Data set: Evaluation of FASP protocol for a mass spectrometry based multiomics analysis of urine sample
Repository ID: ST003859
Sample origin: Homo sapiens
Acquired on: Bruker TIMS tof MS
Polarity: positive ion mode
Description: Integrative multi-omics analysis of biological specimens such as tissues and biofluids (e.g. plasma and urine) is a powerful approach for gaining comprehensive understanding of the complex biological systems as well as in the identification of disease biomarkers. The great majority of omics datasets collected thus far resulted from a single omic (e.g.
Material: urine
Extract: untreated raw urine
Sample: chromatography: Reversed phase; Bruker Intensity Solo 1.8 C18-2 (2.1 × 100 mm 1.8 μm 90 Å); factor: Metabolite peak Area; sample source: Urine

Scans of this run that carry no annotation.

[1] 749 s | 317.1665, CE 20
ms2 = [(80.9373, 12.3), (84.0478, 12.3), (92.0162, 12.3), (126.0198, 69.9), (129.0585, 12.3), (143.9645, 54.8), (144.1001, 12.3), (155.0137, 53.4), (177.0863, 61.6), (206.1518, 12.3), (214.2454, 12.3), (218.2508, 13.7), (259.0627, 69.9), (299.1552, 100.0)]

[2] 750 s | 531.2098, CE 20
ms2 = [(40.9595, 19.5), (45.0332, 22.1), (46.0056, 5.8), (110.0328, 5.8), (136.9295, 21.4), (156.1766, 5.8), (253.1879, 18.8), (306.2398, 14.9), (309.2537, 20.1), (359.1985, 16.9), (419.2307, 24.0), (432.2998, 22.7), (529.2905, 13.0), (531.2150, 100.0)]

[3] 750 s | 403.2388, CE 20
ms2 = [(61.0384, 88.6), (176.2024, 10.2), (184.8869, 23.9), (207.0419, 10.2), (231.0292, 10.2), (240.1914, 27.3), (263.2543, 37.5), (304.0157, 10.2), (309.1671, 34.1), (325.1969, 46.6), (382.2311, 31.8), (403.2426, 100.0)]

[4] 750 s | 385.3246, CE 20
ms2 = [(46.9227, 5.7), (71.0726, 27.7), (74.0190, 5.7), (103.9082, 5.7), (105.0669, 37.7), (124.9945, 35.2), (135.0415, 20.1), (136.0462, 23.3), (175.1064, 24.5), (184.0699, 100.0), (264.2598, 29.6), (299.0948, 6.9), (356.3236, 22.6), (368.2418, 17.0)]

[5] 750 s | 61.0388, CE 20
ms2 = [(49.5533, 100.0), (58.6347, 100.0)]

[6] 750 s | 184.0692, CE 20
ms2 = [(46.9098, 15.5), (53.0376, 100.0), (55.0809, 15.5), (74.9210, 15.5), (120.0490, 86.2)]

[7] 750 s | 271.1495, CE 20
ms2 = [(49.0324, 13.6), (71.0712, 48.5), (81.0673, 30.3), (91.0496, 84.9), (105.0684, 72.7), (132.0862, 75.8), (175.1858, 13.6), (184.8560, 42.4), (184.9029, 13.6), (210.1176, 100.0), (213.1581, 63.6), (222.7435, 13.6), (235.1698, 15.1), (254.9940, 13.6)]

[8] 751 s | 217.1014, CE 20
ms2 = [(56.9404, 98.3), (59.0229, 15.5), (84.8639, 15.5), (123.0590, 15.5), (126.8398, 15.5), (133.0109, 81.1), (133.1014, 79.3), (140.0533, 68.9), (144.0791, 93.1), (151.9318, 15.5), (163.1110, 100.0), (169.8351, 15.5), (178.1376, 15.5)]

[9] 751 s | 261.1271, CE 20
ms2 = [(131.0010, 24.9), (133.9572, 5.3), (136.0313, 32.0), (181.9825, 21.3), (203.1949, 5.3), (231.8326, 5.3), (249.7804, 5.3), (256.1800, 5.3), (261.1255, 100.0)]

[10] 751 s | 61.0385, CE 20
ms2 = [(43.5179, 100.0), (53.4174, 100.0), (53.6716, 100.0)]

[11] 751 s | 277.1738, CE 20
ms2 = [(67.0529, 81.5), (75.0255, 83.1), (104.0588, 69.2), (105.0669, 53.9), (121.0963, 78.5), (126.0194, 67.7), (135.9421, 86.1), (158.9707, 75.4), (159.0776, 78.5), (166.0937, 87.7), (176.9803, 93.8), (201.0455, 64.6), (235.1674, 100.0), (236.1702, 78.5)]

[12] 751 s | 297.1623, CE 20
ms2 = [(52.0014, 7.8), (57.0737, 41.4), (103.9114, 7.8), (109.0634, 46.6), (151.0381, 7.8), (165.0012, 7.8), (178.8830, 7.8), (181.9229, 7.8), (185.9832, 22.4), (213.0691, 7.8), (226.1105, 7.8), (239.0361, 36.2), (281.2176, 37.9), (297.1605, 100.0)]

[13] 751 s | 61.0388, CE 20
ms2 = [(44.3157, 100.0), (46.4513, 100.0), (48.8565, 100.0)]

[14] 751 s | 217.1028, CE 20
ms2 = [(49.9879, 20.9), (75.0244, 23.3), (84.0982, 20.9), (123.9901, 20.9), (169.0293, 79.1), (217.1003, 100.0)]

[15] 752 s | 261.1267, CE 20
ms2 = [(47.9467, 6.2), (55.9344, 20.1), (80.9458, 37.5), (81.0590, 6.2), (83.9657, 6.2), (106.0729, 29.9), (141.0655, 40.3), (147.0398, 24.3), (185.8616, 6.2), (207.9027, 19.4), (208.9032, 34.0), (213.7740, 6.2), (251.0987, 6.2), (261.1254, 100.0)]

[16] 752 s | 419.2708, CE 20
ms2 = [(48.9532, 4.7), (57.0689, 17.2), (57.9333, 7.3), (60.8983, 4.7), (90.9668, 4.7), (98.9810, 18.2), (108.0424, 14.6), (243.1743, 16.1), (244.1787, 12.0), (265.1448, 11.5), (281.0421, 16.7), (321.2043, 24.0), (323.2412, 13.5), (419.2712, 100.0)]

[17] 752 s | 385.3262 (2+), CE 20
ms2 = [(48.0077, 13.4), (55.0531, 77.6), (60.7549, 20.9), (83.0823, 68.7), (111.0394, 56.7), (132.0557, 68.7), (160.0579, 52.2), (186.0737, 61.2), (227.6066, 16.4), (241.9801, 25.4), (262.2449, 100.0), (264.2651, 65.7), (331.2564, 40.3), (367.2250, 52.2)]

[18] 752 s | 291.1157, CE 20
ms2 = [(58.0726, 100.0), (70.0720, 100.0), (125.1321, 15.8), (125.9351, 15.8), (162.1248, 15.8), (176.1357, 15.8), (177.1239, 68.4), (182.7889, 15.8), (207.8024, 15.8), (256.7287, 15.8), (278.0248, 15.8), (279.0793, 15.8), (282.1387, 15.8)]

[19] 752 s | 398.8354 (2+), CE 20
ms2 = [(43.0528, 21.9), (44.0125, 24.5), (45.0324, 70.2), (55.0528, 25.2), (57.0690, 100.0), (89.0583, 37.1), (124.9971, 21.2), (165.0899, 27.8), (184.0699, 60.3), (185.0738, 43.7), (262.2470, 60.9), (264.2635, 69.5), (276.2637, 23.8), (306.1659, 25.2)]

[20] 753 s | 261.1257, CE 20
ms2 = [(55.9360, 76.8), (59.9697, 16.1), (73.9527, 37.5), (97.9481, 16.1), (105.0701, 100.0), (157.1524, 16.1), (220.1566, 16.1), (233.1866, 16.1)]

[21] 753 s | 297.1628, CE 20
ms2 = [(69.0688, 74.4), (76.8721, 20.9), (95.0835, 100.0), (97.0697, 20.9), (127.0541, 81.4), (181.0205, 81.4), (209.1138, 74.4), (216.9800, 81.4)]

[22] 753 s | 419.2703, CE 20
ms2 = [(67.0526, 19.4), (68.9489, 4.3), (85.0988, 20.2), (98.9727, 16.7), (161.9967, 3.5), (217.0293, 14.3), (243.1678, 17.1), (254.9960, 14.3), (263.0154, 9.3), (310.1221, 9.7), (340.1490, 10.9), (347.1769, 12.8), (375.2381, 12.4), (419.2716, 100.0)]

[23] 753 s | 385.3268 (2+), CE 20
ms2 = [(42.9557, 7.8), (43.0556, 45.2), (43.6225, 20.0), (61.0408, 42.6), (95.0834, 29.6), (110.0545, 46.9), (124.9977, 79.2), (140.5399, 41.7), (146.8549, 31.3), (184.0696, 100.0), (264.2526, 20.0), (265.7110, 13.9), (301.0605, 37.4), (316.9874, 37.4)]

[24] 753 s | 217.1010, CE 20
ms2 = [(43.0538, 72.1), (54.0800, 14.8), (129.1585, 14.8), (135.0288, 100.0), (138.1369, 14.8), (143.0417, 14.8), (166.2006, 14.8), (184.8217, 14.8), (203.8811, 14.8), (213.2206, 14.8), (217.1046, 55.8)]

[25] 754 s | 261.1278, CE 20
ms2 = [(164.9548, 10.5), (176.7871, 10.5), (218.8945, 10.5), (218.9485, 61.6), (229.2005, 10.5), (237.8879, 10.5), (244.7780, 10.5), (261.1264, 100.0)]

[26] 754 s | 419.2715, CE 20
ms2 = [(53.0035, 4.7), (58.0647, 29.0), (97.0974, 26.8), (116.0346, 4.7), (132.9821, 4.7), (135.1166, 22.1), (135.9787, 19.5), (150.9627, 4.7), (166.0022, 21.6), (168.9759, 15.3), (243.1657, 24.2), (305.2311, 14.2), (341.2610, 16.3), (419.2689, 100.0)]

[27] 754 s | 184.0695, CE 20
ms2 = [(45.0323, 100.0), (55.0144, 50.0), (68.9306, 50.0), (169.1149, 50.0)]

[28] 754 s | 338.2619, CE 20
ms2 = [(41.0377, 45.4), (61.0389, 43.5), (94.0019, 4.2), (95.1299, 4.2), (137.9748, 11.6), (139.0029, 17.6), (142.0547, 4.2), (142.1203, 4.6), (146.1051, 4.2), (177.1630, 18.1), (224.0326, 19.9), (237.1759, 18.5), (289.9780, 16.2), (338.2603, 100.0)]

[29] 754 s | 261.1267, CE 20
ms2 = [(52.0717, 16.4), (76.9590, 16.4), (97.9808, 16.4), (126.9811, 100.0), (141.9313, 60.0), (143.9643, 16.4), (154.1757, 16.4), (167.9518, 16.4), (170.9512, 16.4), (181.2134, 16.4), (203.9731, 16.4), (212.1959, 16.4), (222.9312, 16.4), (231.9068, 16.4)]

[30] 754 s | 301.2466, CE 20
ms2 = [(53.0436, 91.4), (65.0396, 100.0), (71.0104, 15.5), (116.8895, 15.5), (125.0196, 15.5), (133.0968, 91.4), (138.9111, 34.5), (147.1155, 50.0), (147.9805, 19.0), (191.0648, 15.5), (192.0339, 15.5), (265.2600, 15.5), (271.1437, 72.4), (282.2284, 32.8)]

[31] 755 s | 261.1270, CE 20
ms2 = [(51.9387, 20.5), (73.0273, 41.7), (81.9814, 5.8), (118.9975, 37.8), (124.9739, 5.8), (137.0215, 28.2), (138.9450, 24.4), (155.0830, 28.9), (212.7641, 5.8), (228.8984, 5.8), (231.1104, 5.8), (247.9555, 5.8), (248.0248, 5.8), (261.1261, 100.0)]

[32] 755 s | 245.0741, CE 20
ms2 = [(40.9342, 15.8), (51.2425, 15.8), (51.2763, 15.8), (57.0699, 15.8), (59.8164, 15.8), (63.0214, 89.5), (71.0844, 100.0), (75.3256, 17.5), (81.2756, 15.8), (107.3114, 15.8), (122.6984, 17.5), (153.0247, 56.2), (226.2517, 73.7)]

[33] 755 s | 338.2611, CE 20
ms2 = [(41.9653, 6.7), (43.4495, 6.7), (44.3262, 6.7), (52.1715, 6.7), (57.0341, 29.9), (57.0698, 24.6), (61.0397, 15.7), (73.0274, 31.3), (105.9612, 32.8), (123.1110, 33.6), (161.0937, 32.1), (216.9178, 43.3), (241.1157, 23.9), (338.2629, 100.0)]

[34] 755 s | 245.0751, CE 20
ms2 = [(40.8157, 12.0), (43.0546, 100.0), (43.7025, 21.3), (44.2185, 12.0), (52.4614, 12.0), (53.6071, 12.0), (55.0531, 56.0), (57.0688, 42.7), (64.6158, 12.0), (74.3791, 12.0), (75.0234, 74.7), (76.0739, 94.7), (101.0731, 72.0), (201.7275, 29.3)]

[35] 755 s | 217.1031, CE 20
ms2 = [(53.9391, 11.7), (59.0325, 61.0), (59.9356, 11.7), (73.0460, 49.3), (75.0843, 11.7), (76.0324, 11.7), (86.0261, 11.7), (91.0568, 11.7), (102.0580, 11.7), (133.0113, 55.9), (135.0275, 100.0), (136.0249, 62.4), (171.0412, 55.9), (176.9940, 46.8)]

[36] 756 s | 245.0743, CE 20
ms2 = [(42.8980, 18.8), (57.0687, 22.9), (59.3845, 18.8), (61.1857, 18.8), (80.2924, 18.8), (91.2339, 18.8), (91.7360, 18.8), (93.0668, 64.6), (94.3970, 18.8), (103.1279, 18.8), (108.9408, 18.8), (125.0000, 100.0), (131.0439, 66.7), (178.4628, 18.8)]

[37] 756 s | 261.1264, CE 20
ms2 = [(43.0174, 100.0), (56.9631, 80.8), (58.0405, 17.3), (83.0195, 84.6), (103.9130, 17.3), (106.9421, 17.3), (131.0930, 17.3), (163.9229, 17.3), (181.1077, 38.5), (191.1402, 84.6), (217.9581, 73.1), (218.9642, 17.3), (219.1196, 46.1), (261.1240, 96.1)]

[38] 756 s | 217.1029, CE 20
ms2 = [(40.9847, 81.8), (52.0626, 16.4), (71.9619, 16.4), (135.0267, 98.2), (145.0828, 90.9), (181.0423, 100.0), (201.1791, 16.4)]

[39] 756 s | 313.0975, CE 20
ms2 = [(70.0638, 100.0), (92.1127, 14.1), (119.9854, 14.1), (123.0786, 60.9), (133.0891, 14.1), (139.1047, 14.1), (146.8641, 14.1), (164.8620, 14.1), (190.0678, 14.1), (215.7942, 14.1), (225.0765, 14.1), (229.1148, 14.1), (239.1746, 65.6), (269.1112, 53.1)]

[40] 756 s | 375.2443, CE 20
ms2 = [(57.0709, 17.5), (71.0462, 12.3), (118.9736, 12.1), (161.1301, 23.0), (189.0031, 11.2), (207.0281, 4.9), (229.1555, 16.2), (231.0002, 11.8), (241.1006, 10.4), (249.1075, 6.8), (261.1442, 7.4), (287.1934, 9.0), (328.0774, 12.1), (375.2470, 100.0)]

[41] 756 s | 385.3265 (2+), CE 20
ms2 = [(47.8825, 15.3), (58.0750, 84.8), (61.0385, 91.5), (69.0678, 55.9), (85.0988, 96.6), (184.0703, 78.0), (213.1605, 55.9), (236.2329, 35.6), (262.2477, 61.0), (264.2679, 54.2), (340.3545, 45.8), (385.3288, 100.0), (407.7114, 20.3), (726.0991, 30.5)]

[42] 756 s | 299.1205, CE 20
ms2 = [(45.0329, 100.0), (49.0742, 6.0), (58.0710, 7.3), (68.0046, 6.0), (79.0523, 31.3), (80.0686, 6.0), (95.1130, 6.0), (107.1372, 6.0), (135.1163, 26.7), (157.1011, 20.7), (199.1424, 32.7), (254.1936, 17.3), (281.2237, 19.3), (283.2396, 41.3)]

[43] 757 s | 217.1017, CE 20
ms2 = [(55.9322, 7.7), (79.0006, 7.7), (88.0083, 7.7), (109.0852, 7.7), (114.9807, 21.4), (115.0535, 100.0), (156.1725, 41.9), (164.8115, 7.7), (189.1593, 37.6)]

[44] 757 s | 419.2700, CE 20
ms2 = [(93.0696, 22.3), (95.0827, 16.1), (102.9407, 12.4), (113.0223, 26.4), (155.0080, 20.7), (199.0183, 24.0), (245.1847, 18.6), (262.9950, 13.6), (275.1965, 12.8), (281.1946, 18.2), (360.2174, 21.9), (379.1060, 12.8), (398.7932, 16.5), (419.2709, 100.0)]

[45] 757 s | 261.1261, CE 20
ms2 = [(51.9398, 57.1), (56.9429, 95.9), (77.0406, 100.0), (135.9804, 18.4), (141.9164, 81.6), (163.9873, 18.4), (217.1565, 59.2)]

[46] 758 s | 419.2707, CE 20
ms2 = [(44.0516, 23.6), (98.9837, 16.6), (121.0278, 9.2), (137.1335, 17.0), (163.1410, 23.1), (201.1616, 24.0), (217.0264, 16.6), (218.0391, 10.9), (240.9793, 13.5), (305.2416, 14.4), (312.3012, 18.3), (319.9413, 13.1), (375.1357, 15.7), (419.2715, 100.0)]

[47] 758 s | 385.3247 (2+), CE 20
ms2 = [(45.0340, 100.0), (55.0531, 90.0), (86.0915, 81.7), (93.0683, 78.3), (148.1144, 53.3), (184.0702, 96.7), (236.2319, 61.7), (241.8757, 81.7), (252.1631, 88.3), (264.2645, 63.3), (281.1360, 63.3), (294.1822, 71.7), (307.1015, 65.0), (345.1962, 53.3)]

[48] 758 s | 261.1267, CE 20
ms2 = [(54.0777, 5.1), (85.0174, 5.1), (100.8928, 5.1), (196.0954, 5.1), (199.0313, 5.1), (218.9084, 5.1), (223.7956, 5.1), (227.2700, 5.1), (240.7667, 5.1), (241.7946, 5.1), (245.9450, 5.1), (256.9705, 5.1), (261.1251, 100.0)]

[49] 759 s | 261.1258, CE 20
ms2 = [(41.0651, 18.4), (42.9701, 18.4), (53.5979, 18.4), (58.7732, 18.4), (59.1570, 18.4), (61.8860, 18.4), (64.2928, 18.4), (65.3468, 18.4), (69.0675, 93.9), (70.0403, 18.4), (77.3386, 18.4), (152.0209, 55.1), (192.1038, 73.5), (261.1272, 100.0)]

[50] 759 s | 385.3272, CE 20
ms2 = [(44.9793, 61.7), (45.0332, 47.9), (60.0111, 9.6), (88.0555, 9.6), (112.9855, 26.6), (134.0990, 60.6), (140.0685, 9.6), (141.9760, 9.6), (147.1153, 42.6), (152.8553, 9.6), (184.0711, 100.0), (236.2355, 50.0), (255.9885, 46.8), (262.2473, 43.6)]

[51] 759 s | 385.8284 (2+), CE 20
ms2 = [(40.9906, 10.3), (57.0699, 73.6), (60.0799, 100.0), (82.0651, 47.1), (93.0594, 11.5), (105.0653, 43.7), (166.0589, 74.7), (184.0708, 88.5), (239.0192, 28.7), (264.2652, 57.5), (339.3415, 40.2), (342.9805, 32.2), (369.2399, 44.8), (397.5142, 11.5)]

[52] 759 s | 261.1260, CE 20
ms2 = [(100.0137, 3.7), (103.9178, 3.7), (121.8468, 3.7), (124.0479, 3.7), (130.9757, 23.8), (145.9019, 3.7), (157.9534, 3.7), (159.9690, 13.9), (221.1606, 3.7), (228.9513, 15.2), (243.0352, 3.7), (247.1145, 16.0), (253.9309, 4.1), (261.1269, 100.0)]

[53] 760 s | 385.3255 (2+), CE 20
ms2 = [(46.1187, 14.3), (51.1323, 14.3), (55.0526, 96.8), (86.8720, 33.3), (124.9982, 100.0), (131.0837, 82.5), (184.0709, 60.3), (205.1583, 49.2), (253.1923, 46.0), (264.2677, 60.3), (278.1511, 30.2), (295.1988, 34.9), (403.2480, 27.0), (541.2468, 42.8)]

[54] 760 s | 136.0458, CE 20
ms2 = [(40.6652, 100.0), (41.2203, 90.0), (49.3830, 90.0), (55.3776, 90.0), (57.0105, 90.0), (57.5375, 90.0), (59.4451, 90.0), (61.4614, 90.0), (84.8146, 90.0), (86.5400, 90.0), (94.4321, 90.0), (103.4761, 90.0), (111.5532, 90.0), (117.3249, 90.0)]

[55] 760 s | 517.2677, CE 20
ms2 = [(130.1607, 14.5), (164.9181, 49.3), (188.8606, 13.0), (209.9786, 13.0), (224.0059, 29.0), (231.2657, 13.0), (231.7416, 13.0), (244.1691, 46.4), (264.9456, 52.2), (295.9253, 34.8), (340.2535, 34.8), (341.2397, 100.0), (455.8060, 37.7), (517.2683, 53.6)]

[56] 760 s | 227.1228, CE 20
ms2 = [(45.0334, 100.0), (48.0513, 25.7), (51.9141, 25.7), (160.9462, 25.7), (189.0291, 25.7), (208.7574, 25.7)]

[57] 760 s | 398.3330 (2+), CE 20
ms2 = [(41.0376, 15.2), (43.0535, 19.3), (44.0564, 16.3), (45.0322, 44.4), (57.0700, 21.9), (61.0384, 23.0), (61.0479, 17.0), (121.0632, 21.5), (124.9962, 18.9), (184.0695, 100.0), (241.1916, 18.5), (264.2679, 20.4), (271.1459, 17.0), (480.3249, 14.8)]

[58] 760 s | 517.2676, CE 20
ms2 = [(48.0665, 13.6), (58.9179, 13.6), (119.0863, 92.4), (162.9745, 62.1), (275.1673, 48.5), (282.0730, 72.8), (311.1303, 36.4), (341.2403, 71.2), (342.2457, 100.0), (363.1552, 37.9), (374.2034, 48.5), (390.1347, 28.8), (460.1731, 45.5), (517.2726, 22.7)]

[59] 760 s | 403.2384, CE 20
ms2 = [(68.0124, 9.9), (96.0907, 69.2), (106.0375, 31.9), (147.0752, 37.4), (184.0720, 71.4), (207.1733, 38.5), (228.1664, 49.4), (259.8565, 38.5), (259.9930, 59.3), (265.2624, 18.7), (325.0954, 36.3), (356.2191, 27.5), (372.7677, 84.6), (403.2397, 100.0)]

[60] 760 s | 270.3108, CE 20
ms2 = [(45.0325, 12.1), (90.0010, 3.5), (96.9536, 3.5), (139.8305, 3.5), (227.2226, 20.3), (240.7667, 3.5), (244.2963, 3.5), (254.2546, 12.5), (257.1998, 3.5), (270.3101, 100.0)]

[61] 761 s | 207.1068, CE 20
ms2 = [(42.9619, 16.7), (58.9843, 16.7), (60.9081, 16.7), (79.9477, 16.7), (81.0697, 33.3), (101.8676, 16.7), (103.0385, 16.7), (153.0534, 72.2), (174.9861, 16.7), (189.9291, 16.7), (207.1054, 100.0)]

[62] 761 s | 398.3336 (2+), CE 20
ms2 = [(43.0538, 36.2), (44.0561, 25.6), (45.0331, 100.0), (55.0531, 33.5), (59.0120, 25.6), (61.0397, 21.3), (73.0277, 30.7), (85.0275, 31.1), (85.0984, 19.7), (163.1105, 22.8), (184.0701, 47.6), (249.2788, 20.1), (262.2495, 47.6), (264.2623, 31.5)]

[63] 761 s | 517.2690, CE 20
ms2 = [(91.1018, 5.7), (109.8795, 5.7), (200.0219, 31.2), (293.1280, 13.4), (295.3095, 5.7), (316.2213, 5.7), (322.9590, 5.7), (327.7556, 10.2), (339.3173, 20.4), (341.2397, 100.0), (342.2393, 25.5), (343.2429, 12.7), (364.3220, 5.7), (517.2737, 65.0)]

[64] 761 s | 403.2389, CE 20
ms2 = [(60.0660, 24.7), (72.0019, 11.1), (101.9566, 25.9), (102.0254, 23.5), (124.9983, 44.4), (157.8625, 11.1), (182.0845, 22.2), (184.0726, 100.0), (185.9152, 11.1), (190.8443, 11.1), (199.0559, 49.4), (212.9355, 43.2), (291.1938, 75.3), (403.2433, 39.5)]

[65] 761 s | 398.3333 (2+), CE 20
ms2 = [(42.0327, 31.8), (42.0408, 46.7), (43.0543, 35.9), (45.0325, 100.0), (55.0540, 35.4), (57.0687, 41.5), (61.0381, 36.4), (71.0852, 40.5), (73.0269, 31.8), (98.9837, 25.1), (149.0919, 29.2), (160.1158, 39.0), (264.2672, 44.6), (271.1492, 46.7)]

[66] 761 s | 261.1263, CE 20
ms2 = [(86.0261, 8.8), (113.9313, 8.8), (119.0867, 9.8), (127.1373, 8.8), (160.1814, 8.8), (163.1511, 8.8), (202.0874, 8.8), (248.2575, 8.8), (261.1271, 100.0)]

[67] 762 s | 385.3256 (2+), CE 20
ms2 = [(40.7866, 18.0), (41.0371, 44.0), (42.3644, 18.0), (44.0574, 94.0), (45.0554, 86.0), (54.2720, 18.0), (61.0384, 100.0), (81.0692, 72.0), (166.0585, 46.0), (177.0902, 52.0), (184.0705, 96.0), (184.0948, 24.0), (236.2291, 34.0), (295.1856, 42.0)]

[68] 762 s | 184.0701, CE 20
ms2 = [(58.0333, 100.0), (88.1175, 100.0), (105.0908, 100.0), (105.8769, 100.0), (182.1944, 100.0)]

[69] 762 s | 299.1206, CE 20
ms2 = [(43.0167, 64.0), (57.0687, 100.0), (62.2426, 18.0), (66.4441, 20.0), (73.9028, 18.0), (74.2924, 18.0), (77.0041, 96.0), (80.2037, 18.0), (80.7607, 18.0), (81.6061, 18.0), (123.1149, 58.0), (262.2197, 84.0), (283.2407, 90.0), (299.1199, 70.0)]

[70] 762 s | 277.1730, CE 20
ms2 = [(52.9726, 12.2), (55.0534, 100.0), (56.9427, 66.2), (57.0237, 47.3), (70.9072, 12.2), (71.9592, 13.5), (114.9823, 41.9), (156.9767, 44.6), (165.0876, 67.6), (226.0963, 37.8), (231.1350, 39.2), (232.2096, 18.9), (236.9164, 66.2), (277.1750, 31.1)]

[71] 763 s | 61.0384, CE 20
ms2 = [(47.3922, 100.0), (50.9796, 90.0), (51.7455, 90.0)]

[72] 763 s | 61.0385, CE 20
ms2 = [(47.3911, 100.0), (50.5160, 100.0)]

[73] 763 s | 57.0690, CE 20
ms2 = [(45.1673, 100.0)]

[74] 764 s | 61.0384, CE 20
ms2 = [(43.9357, 100.0), (46.2875, 100.0), (48.0861, 100.0), (49.3057, 100.0), (49.8103, 100.0)]

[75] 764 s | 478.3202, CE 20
ms2 = [(102.9412, 22.5), (138.8213, 22.5), (150.0912, 90.0), (172.8429, 22.5), (202.0288, 87.5), (230.8811, 22.5), (257.9540, 22.5), (267.2652, 100.0), (284.9061, 85.0), (329.2264, 72.5), (340.2519, 52.5), (365.1857, 67.5), (418.0505, 50.0), (478.3221, 87.5)]

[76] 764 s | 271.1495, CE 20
ms2 = [(41.0387, 76.6), (47.0369, 14.1), (55.0519, 100.0), (81.0686, 87.5), (88.0730, 61.0), (89.0494, 14.1), (104.0415, 79.7), (124.9001, 14.1), (136.1106, 14.1), (147.1141, 48.4), (162.8985, 71.9), (163.0587, 14.1), (186.1235, 68.8), (210.0561, 14.1)]

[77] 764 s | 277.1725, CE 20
ms2 = [(82.1109, 12.0), (97.0731, 100.0), (124.9212, 12.0), (125.0955, 40.0), (137.1300, 65.3), (148.0202, 37.3), (155.9002, 76.0), (158.9841, 37.3), (174.9903, 12.0), (188.9211, 12.0), (215.1046, 24.0), (238.2807, 12.0), (277.1731, 36.0)]

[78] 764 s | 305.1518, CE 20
ms2 = [(53.0381, 100.0), (57.9980, 22.5), (75.0339, 22.5), (85.0493, 22.5), (107.1145, 22.5), (139.1511, 22.5), (152.9832, 100.0), (179.8935, 22.5), (187.1430, 22.5), (192.8755, 22.5), (197.8689, 22.5), (205.1573, 72.5), (245.9105, 22.5), (305.1563, 90.0)]

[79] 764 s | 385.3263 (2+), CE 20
ms2 = [(43.0527, 59.7), (47.5362, 14.5), (55.0539, 87.1), (57.0697, 83.9), (124.9981, 69.3), (126.0200, 77.4), (127.8987, 16.1), (250.2547, 79.1), (264.2631, 62.9), (324.2112, 53.2), (367.2416, 35.5), (367.3128, 83.9), (368.2408, 43.6), (387.2527, 100.0)]

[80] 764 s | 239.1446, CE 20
ms2 = [(117.0680, 90.0), (160.0860, 90.0), (169.9150, 100.0), (176.1315, 90.0), (201.0609, 90.0), (212.9109, 90.0)]

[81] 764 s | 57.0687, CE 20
ms2 = [(50.3085, 100.0)]

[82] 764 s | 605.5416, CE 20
ms2 = [(53.8998, 7.2), (84.0449, 7.2), (103.0608, 7.2), (104.1230, 7.2), (107.0835, 35.2), (113.1274, 7.2), (115.1103, 28.0), (136.0742, 19.2), (268.2662, 14.4), (343.0601, 29.6), (499.0319, 17.6), (507.3469, 45.6), (561.2910, 30.4), (605.5403, 100.0)]

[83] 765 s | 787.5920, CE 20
ms2 = [(184.0705, 100.0), (185.0724, 7.1), (785.6376, 4.1), (787.5930, 5.9)]

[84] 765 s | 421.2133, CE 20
ms2 = [(43.0413, 50.0), (57.0686, 36.2), (85.1045, 43.8), (121.0984, 55.0), (182.1645, 30.0), (194.0455, 42.5), (199.0216, 100.0), (209.0913, 60.0), (235.1253, 55.0), (245.2033, 42.5), (271.8560, 55.0), (305.2260, 22.5), (331.1331, 47.5), (421.2162, 37.5)]

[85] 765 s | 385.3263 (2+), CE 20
ms2 = [(43.0524, 45.6), (55.0540, 40.4), (79.0536, 34.2), (109.0635, 61.4), (109.2295, 43.8), (124.9947, 44.7), (160.0604, 37.7), (165.0884, 34.2), (227.1797, 37.7), (264.2648, 100.0), (281.8225, 24.6), (311.1825, 26.3), (367.2349, 43.0), (387.1696, 32.4)]

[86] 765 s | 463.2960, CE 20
ms2 = [(59.9721, 10.2), (116.9457, 37.5), (175.1459, 47.7), (176.0000, 67.0), (184.0663, 75.0), (209.0527, 51.1), (215.0673, 28.4), (264.2596, 51.1), (324.6507, 60.2), (361.0559, 36.4), (370.7211, 44.3), (373.2282, 22.7), (395.7964, 62.5), (463.2942, 100.0)]

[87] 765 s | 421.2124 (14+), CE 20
ms2 = [(41.0371, 66.2), (55.0529, 63.1), (103.5213, 100.0), (136.9090, 58.4), (155.0085, 52.3), (156.0190, 53.9), (156.9924, 58.4), (182.0093, 36.9), (199.0184, 100.0), (219.0615, 56.9), (235.9791, 75.4), (279.2083, 50.8), (337.0341, 52.3), (419.2434, 44.6)]

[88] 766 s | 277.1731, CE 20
ms2 = [(55.9321, 60.0), (57.0690, 73.3), (70.0390, 15.0), (135.0775, 28.3), (138.8954, 15.0), (173.9585, 15.0), (176.9797, 100.0), (194.9525, 15.0), (202.0874, 15.0), (205.7909, 15.0), (206.0931, 15.0), (231.1749, 50.0), (277.1709, 71.7)]

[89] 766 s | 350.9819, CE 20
ms2 = [(57.0673, 42.0), (61.0397, 98.0), (75.9571, 18.0), (87.0980, 18.0), (143.0847, 98.0), (177.1007, 18.0), (221.1465, 18.0), (235.8173, 18.0), (272.1258, 18.0), (282.3183, 18.0), (297.1238, 46.0), (350.9854, 100.0)]

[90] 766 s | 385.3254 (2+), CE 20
ms2 = [(43.0536, 93.3), (57.0723, 96.7), (69.0701, 100.0), (82.0640, 81.7), (109.0655, 73.3), (183.7588, 80.0), (184.0700, 66.7), (213.1268, 55.0), (262.2525, 81.7), (264.2671, 66.7), (275.0769, 71.7), (304.1917, 81.7), (307.7318, 75.0), (376.2715, 63.3)]

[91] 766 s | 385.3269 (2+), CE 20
ms2 = [(40.9593, 31.3), (41.0377, 28.2), (55.0530, 37.4), (57.0701, 43.5), (67.0530, 35.1), (124.9982, 24.4), (181.0573, 31.3), (184.0671, 100.0), (263.2494, 27.5), (264.2635, 84.7), (341.3011, 27.5), (351.2058, 43.5), (358.2039, 7.6), (366.2084, 9.2)]
